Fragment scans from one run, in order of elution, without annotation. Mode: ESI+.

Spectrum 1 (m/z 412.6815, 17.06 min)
126.132,18.4
190.022,6.3
238.182,5.5
268.168,5.9
280.235,24.7
283.178,6.2
284.218,6.8
294.306,9.9
306.310,10.1
308.369,100.0
309.322,27.2
310.204,5.6
322.352,5.3
336.404,15.4
337.372,18.2
338.326,9.3
339.307,8.4
348.310,10.5
354.293,20.5
355.249,11.4
364.342,20.8
365.404,6.9
366.322,58.7
367.323,8.4
382.358,5.8
394.392,98.9
395.311,33.9
408.678,6.5

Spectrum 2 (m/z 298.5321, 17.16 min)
100.050,39.6
125.149,70.5
129.143,32.5
178.178,100.0
179.990,48.9
219.022,44.1
235.114,22.2
251.047,26.1
251.177,20.8
252.115,45.1
252.772,60.5
253.154,65.0
256.304,59.7
262.990,35.6
281.208,54.9
282.267,8.4

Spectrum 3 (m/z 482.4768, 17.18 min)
226.230,8.5
239.162,13.5
283.164,51.4
296.297,33.3
322.353,24.0
324.304,22.2
352.253,9.8
364.343,9.0
366.419,9.8
368.430,27.5
369.344,8.1
382.268,11.5
394.380,49.6
395.320,16.6
396.391,8.5
408.414,100.0
409.341,33.8
410.435,8.4
421.418,8.4
435.343,10.4
438.423,16.8
440.439,8.1
462.371,16.8
463.430,16.0
464.473,12.2
465.041,19.7
465.342,25.8
466.328,11.9

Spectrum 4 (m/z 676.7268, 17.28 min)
218.096,21.6
219.037,3.1
232.078,6.9
251.117,2.5
336.136,96.0
337.174,22.1
338.233,2.8
350.208,49.0
351.170,9.3
352.086,3.7
354.160,11.6
368.180,8.2
449.211,14.7
450.213,2.5
463.236,31.1
464.321,4.4
481.279,3.5
549.247,43.0
550.241,8.8
563.254,100.0
564.245,27.9
565.263,4.1

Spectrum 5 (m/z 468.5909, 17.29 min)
283.104,2.6
296.325,4.4
308.344,8.0
327.215,3.9
338.394,3.6
339.163,3.7
350.293,4.2
351.352,2.3
352.380,6.5
364.431,3.5
366.322,4.6
368.349,15.0
380.349,100.0
381.344,26.9
382.377,10.0
383.390,2.2
391.162,2.2
392.252,3.6
394.316,6.1
395.398,2.6
396.360,3.4
410.409,5.6
411.382,3.2
422.347,4.3
433.218,2.3
438.388,4.3
451.320,2.7
452.463,2.7

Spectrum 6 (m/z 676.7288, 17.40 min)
218.054,9.0
232.112,7.1
236.130,6.6
254.073,2.3
336.148,86.4
337.111,10.5
338.171,3.8
350.188,46.3
351.193,12.9
352.114,3.7
354.149,11.3
368.131,6.2
449.233,17.7
450.291,2.7
463.216,22.5
464.220,6.5
468.157,2.7
481.202,4.7
549.253,48.6
550.242,9.1
563.242,100.0
564.269,27.1
565.247,5.7
632.276,2.1

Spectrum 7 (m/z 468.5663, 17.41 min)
241.130,18.9
283.178,60.8
296.290,19.1
335.139,27.1
337.167,28.4
338.288,29.3
339.203,45.0
355.156,28.2
364.425,21.6
368.391,29.4
380.352,100.0
381.329,19.1
382.389,51.2
385.150,19.3
392.339,23.2
393.382,20.5
394.384,50.2
395.371,34.4
396.373,32.4
410.331,45.7
422.361,25.9
427.289,19.5
433.211,24.2
441.322,35.0
447.293,43.1
450.291,32.9
451.315,57.6
452.523,22.3

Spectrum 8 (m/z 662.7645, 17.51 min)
218.098,12.8
236.137,3.6
336.153,83.1
337.171,17.0
338.229,3.4
354.141,9.5
449.206,34.3
450.277,8.9
495.253,4.3
543.390,5.3
544.314,2.5
549.256,100.0
550.225,22.1
551.265,9.0
607.344,3.4

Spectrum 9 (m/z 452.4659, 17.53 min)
184.173,2.1
239.104,8.5
312.250,3.2
313.388,2.6
324.341,33.6
325.307,5.8
364.352,12.3
365.302,2.8
366.336,7.1
380.355,100.0
381.341,30.4
382.349,5.6
406.393,4.2
407.281,8.8
435.270,9.0

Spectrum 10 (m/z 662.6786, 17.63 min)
218.112,9.5
236.056,2.9
336.158,89.5
337.128,18.1
338.103,2.7
354.157,11.7
355.194,2.4
449.233,37.0
450.194,8.4
451.214,2.2
495.225,5.7
543.388,5.4
549.254,100.0
550.263,24.0
551.271,14.1
552.271,3.0
607.360,6.1

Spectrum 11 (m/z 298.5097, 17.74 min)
123.128,19.9
128.085,18.1
160.053,50.3
161.053,14.6
181.991,17.4
183.199,31.0
207.991,15.6
209.053,12.3
214.116,17.3
218.085,34.1
239.991,19.8
252.834,27.5
253.214,23.4
258.023,23.2
274.855,19.2
275.109,12.2
279.230,100.0
280.143,42.8
281.084,20.8
282.115,16.0

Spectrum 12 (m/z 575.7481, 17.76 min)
195.092,14.2
211.113,13.1
235.153,15.3
263.167,24.1
313.169,20.8
319.198,100.0
321.365,16.9
339.149,16.2
376.084,13.7
455.238,16.5
461.320,19.9
488.974,12.9
495.344,15.8
495.935,14.8
503.365,17.2
528.117,17.1
529.329,16.7
531.279,18.8
533.230,12.6
533.435,16.0
535.017,21.5
545.054,15.1
554.739,15.9
556.399,59.8
557.284,13.9
557.492,15.5
558.495,29.2
559.075,13.8

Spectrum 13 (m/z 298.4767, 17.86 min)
158.178,53.5
160.053,44.2
185.869,49.6
186.897,46.0
197.052,51.1
207.116,70.0
216.857,59.9
234.879,58.4
235.934,56.8
271.147,49.7
277.052,48.5
279.019,46.4
280.958,89.0
283.888,50.8
284.928,61.0
289.171,100.0

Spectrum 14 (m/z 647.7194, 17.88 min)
235.053,15.5
273.055,3.5
291.129,17.4
292.120,5.1
329.248,20.3
330.214,4.1
347.182,16.5
348.167,11.9
385.231,43.5
386.286,12.0
403.216,7.2
423.196,8.5
441.237,100.0
442.306,30.0
443.383,4.0
479.255,4.1
535.241,13.2
557.256,3.6
591.399,53.2
592.342,23.0
593.399,5.2
601.493,6.0
603.251,12.1
624.474,4.2
627.118,4.5
628.624,15.3
629.342,10.2
629.606,4.4

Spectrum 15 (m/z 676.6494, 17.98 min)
218.176,6.7
232.111,9.2
236.114,4.9
336.169,100.0
337.182,18.4
338.196,4.5
339.221,3.6
350.182,52.2
351.189,13.5
352.307,5.5
354.178,10.5
368.042,4.0
449.252,21.2
450.194,5.7
463.271,35.0
464.310,8.0
535.481,4.4
549.245,44.8
550.285,13.6
563.270,95.2
564.284,32.9
565.166,5.0
597.429,3.5
626.420,3.5
631.491,5.2
653.672,3.5
657.312,4.5
658.421,4.9

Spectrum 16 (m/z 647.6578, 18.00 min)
235.118,10.8
256.116,3.8
273.142,4.7
291.096,13.9
329.124,15.7
330.048,4.4
347.116,8.7
348.170,5.2
367.065,4.3
385.239,30.9
386.154,4.4
386.373,3.8
423.145,5.3
441.299,100.0
442.342,23.9
443.270,3.9
527.206,6.8
535.261,4.6
591.353,55.4
592.313,15.3
593.394,3.9
603.331,9.0
616.459,4.0
617.776,4.9
628.543,6.7
629.235,10.4
629.676,5.6
630.335,4.6

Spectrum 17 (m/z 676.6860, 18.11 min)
218.141,12.1
232.096,8.0
250.155,3.1
336.154,91.8
337.173,14.7
338.254,4.3
350.210,49.7
351.211,8.1
354.203,6.2
368.208,4.4
449.236,17.9
450.242,2.9
463.260,39.8
464.225,2.9
465.201,5.2
535.520,3.9
536.429,4.1
549.227,41.6
550.304,10.0
563.268,100.0
564.279,33.3
565.183,3.5
630.295,3.7
656.793,3.8
657.395,5.3
658.845,3.6
664.518,4.4
668.343,3.0

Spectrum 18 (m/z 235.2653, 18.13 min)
119.137,16.1
121.036,10.7
131.087,22.8
133.124,11.2
135.079,8.5
139.112,16.1
144.107,13.2
147.116,40.0
151.000,12.3
157.123,42.3
159.138,98.4
161.091,22.7
165.077,15.1
173.178,9.6
175.125,70.8
176.082,40.3
176.996,12.1
185.141,64.5
188.039,8.1
189.160,100.0
191.126,84.8
191.934,14.0
193.106,28.4
197.050,26.4
203.043,72.5
207.119,41.7
217.069,26.2
219.054,14.6

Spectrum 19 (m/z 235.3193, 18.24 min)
105.059,6.6
119.108,18.9
131.105,35.3
133.166,7.8
135.083,8.6
139.045,20.8
140.993,7.6
142.138,5.8
147.109,45.3
151.076,15.2
157.098,43.3
159.123,100.0
161.089,15.5
173.152,6.1
175.137,66.1
176.117,35.0
179.047,9.4
185.096,49.2
189.100,75.5
191.129,64.7
191.898,6.8
193.103,16.3
203.052,54.7
205.164,9.0
207.086,30.9
208.147,7.8
217.059,35.7
219.043,20.9

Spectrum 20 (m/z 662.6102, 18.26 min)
218.093,11.0
236.167,4.7
336.167,100.0
337.185,18.9
338.113,3.6
354.188,8.9
449.257,29.2
450.256,4.8
451.255,2.0
467.242,3.2
495.238,10.9
535.247,2.9
543.434,22.2
544.325,8.1
549.280,89.7
550.266,21.8
551.269,27.9
563.330,4.2
583.248,4.0
607.330,16.1
616.048,2.3
619.803,2.2
643.359,2.1
651.389,2.1
654.325,3.0
655.338,2.2

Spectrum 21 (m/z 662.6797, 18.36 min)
218.077,10.6
219.098,5.1
320.115,3.2
336.143,100.0
337.155,23.5
338.180,5.7
354.150,11.0
449.277,42.6
450.330,6.0
495.219,15.0
543.374,55.0
544.367,12.3
549.244,95.9
550.234,19.9
551.284,26.9
562.247,3.3
575.174,2.7
581.253,3.0
583.279,6.3
607.323,13.1
608.359,4.2
618.474,3.2
635.910,2.6
638.283,3.2
639.015,4.2
643.082,4.7
651.433,2.9
654.399,5.4

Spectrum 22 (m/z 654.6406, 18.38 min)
186.150,9.7
196.115,84.2
197.102,11.9
210.119,100.0
211.101,10.1
214.144,46.4
215.163,9.5
228.137,29.3
314.100,12.4
441.261,43.2
527.286,30.3
541.301,32.4
552.708,11.8
553.669,27.7
565.306,8.6
566.602,10.7
575.204,11.4
607.629,19.4
609.020,12.1
613.222,9.5
626.300,20.8
627.466,11.4
635.273,14.5
636.356,9.5
638.485,18.1
640.326,11.1
640.580,8.7
643.030,15.6

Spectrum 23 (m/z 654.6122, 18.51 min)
196.112,100.0
197.150,12.0
210.143,90.2
211.179,12.5
214.081,62.7
228.160,42.3
244.204,27.1
314.121,12.2
427.298,8.2
428.219,9.8
440.216,13.1
441.316,55.6
442.263,16.7
527.326,29.4
541.281,40.4
542.344,19.2
552.697,16.0
553.672,18.0
600.651,8.7
603.993,7.8
616.177,9.9
622.997,12.1
626.297,25.5
627.251,8.2
634.494,16.9
635.202,12.6
635.987,8.5
636.240,9.1

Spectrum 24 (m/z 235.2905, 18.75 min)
117.100,7.0
131.113,28.0
133.075,14.8
139.039,8.4
144.046,10.0
147.110,42.7
151.075,18.4
157.114,43.8
159.145,100.0
161.083,13.1
173.108,7.0
175.113,50.6
176.103,32.3
179.116,18.3
185.066,44.7
188.000,6.4
189.118,77.5
189.990,19.6
191.119,84.3
191.938,8.7
193.095,21.3
202.016,12.6
203.103,71.2
205.183,8.4
207.082,36.6
216.996,19.5
219.003,18.9
223.834,6.3

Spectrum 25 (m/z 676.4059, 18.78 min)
218.102,8.0
232.059,7.3
336.133,92.2
337.196,14.1
350.172,49.7
351.207,9.8
352.177,7.1
354.141,10.1
368.165,7.0
449.317,10.6
463.216,32.3
464.253,8.0
465.215,8.2
504.161,6.7
549.253,42.2
550.251,15.7
563.245,100.0
564.231,17.1
565.244,7.4
629.162,5.9
629.871,6.3
630.547,6.1
631.178,10.6
653.154,7.2
654.508,9.8
656.419,7.8
667.118,16.0
668.415,6.6

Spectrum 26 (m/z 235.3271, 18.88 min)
119.138,17.9
131.096,29.6
133.099,9.0
135.112,9.9
135.967,10.7
139.062,11.2
144.148,15.6
147.101,33.4
149.088,9.2
151.088,16.1
157.097,50.5
158.023,8.3
159.114,100.0
161.102,19.5
165.082,12.5
175.128,70.4
176.137,39.7
179.127,19.1
185.121,60.9
189.130,80.3
189.994,20.0
191.120,80.0
193.080,21.9
202.101,9.2
203.093,66.9
207.095,30.8
215.126,15.3
217.092,36.5

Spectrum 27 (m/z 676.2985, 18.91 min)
218.095,15.6
232.098,16.5
332.107,7.3
336.126,98.8
337.170,23.9
350.152,49.4
351.224,7.1
352.145,7.7
354.121,9.9
368.150,8.8
449.314,12.9
463.227,33.7
465.271,8.0
487.911,7.0
549.243,44.8
550.268,8.6
563.287,100.0
564.246,14.3
565.332,4.8
629.786,8.8
634.022,5.6
644.706,5.1
645.055,5.0
652.373,4.7
653.047,6.9
655.685,6.6
657.042,5.9
674.528,5.0

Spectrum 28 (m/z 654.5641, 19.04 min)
186.064,16.0
196.108,76.6
210.143,100.0
211.131,12.6
214.085,41.2
228.136,35.1
244.094,22.4
314.158,11.8
427.267,16.2
440.184,32.6
441.268,35.2
527.266,30.1
528.293,7.8
541.252,35.2
542.235,12.4
554.795,8.9
571.984,9.4
607.790,10.7
608.768,10.6
609.503,9.9
610.836,12.4
619.051,8.5
623.590,10.2
626.262,18.9
627.386,14.2
631.094,14.1
635.432,18.1
636.408,10.1

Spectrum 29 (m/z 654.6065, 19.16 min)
196.118,94.5
197.136,8.8
199.938,3.7
210.143,100.0
211.109,17.4
214.094,57.0
215.141,6.0
228.116,30.5
282.055,4.8
314.145,10.7
315.087,4.1
328.022,4.0
427.234,27.4
441.244,36.3
442.198,8.3
514.273,4.1
527.161,21.3
527.335,8.5
528.066,5.8
528.344,9.8
541.248,45.3
542.253,21.2
543.259,5.4
626.284,31.7
630.110,5.5
637.684,3.8
640.146,4.2
640.656,3.7

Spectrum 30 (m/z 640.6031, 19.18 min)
186.140,2.1
196.084,100.0
197.184,12.0
214.082,43.7
215.126,3.9
268.083,2.1
314.158,2.5
315.126,2.6
398.760,4.1
414.090,2.0
427.205,20.5
428.277,5.9
445.090,4.4
527.238,49.5
528.230,4.0
529.199,3.6
564.960,2.4
574.432,2.2
575.803,3.6
595.329,2.5
600.210,3.0
612.289,21.0
613.198,3.6
616.223,3.7
621.894,2.4
625.960,6.1

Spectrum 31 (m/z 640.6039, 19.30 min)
196.124,100.0
197.132,16.7
214.112,72.5
232.084,2.1
268.210,2.6
314.185,3.7
315.201,2.6
332.002,2.3
398.958,3.9
427.227,49.4
428.284,6.9
445.099,8.8
500.221,4.1
512.459,2.5
527.247,33.4
528.253,13.0
589.928,5.9
605.647,2.6
612.299,19.4
613.366,7.4
613.942,3.0
615.584,2.7
623.333,4.6
625.116,3.8
625.928,4.0
631.300,2.5
632.862,2.8
636.741,2.2

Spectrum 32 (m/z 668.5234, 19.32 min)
196.125,43.6
200.139,3.6
210.118,100.0
211.091,10.7
214.142,16.4
228.111,36.4
329.118,3.2
342.116,4.9
428.148,3.9
441.269,38.5
442.298,4.8
455.339,5.5
458.299,3.8
497.584,3.5
503.023,4.3
525.305,5.0
541.213,31.1
542.456,9.9
555.339,6.3
556.247,6.0
558.803,4.2
623.525,3.6
634.241,4.8
640.022,4.0
640.305,5.0
647.022,6.5
651.275,6.0
654.275,5.0

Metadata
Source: Fungi
Acquired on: amaZon X
Preparation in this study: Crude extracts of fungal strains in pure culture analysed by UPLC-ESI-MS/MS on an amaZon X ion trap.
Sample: method: UPLC-ESI-MS/MS, amaZon X; setting: root endosphere isolate; material: crude extract of pure fungal culture
Data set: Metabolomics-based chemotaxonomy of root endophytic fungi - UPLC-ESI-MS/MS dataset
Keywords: Endophytes, Fungi
Accession: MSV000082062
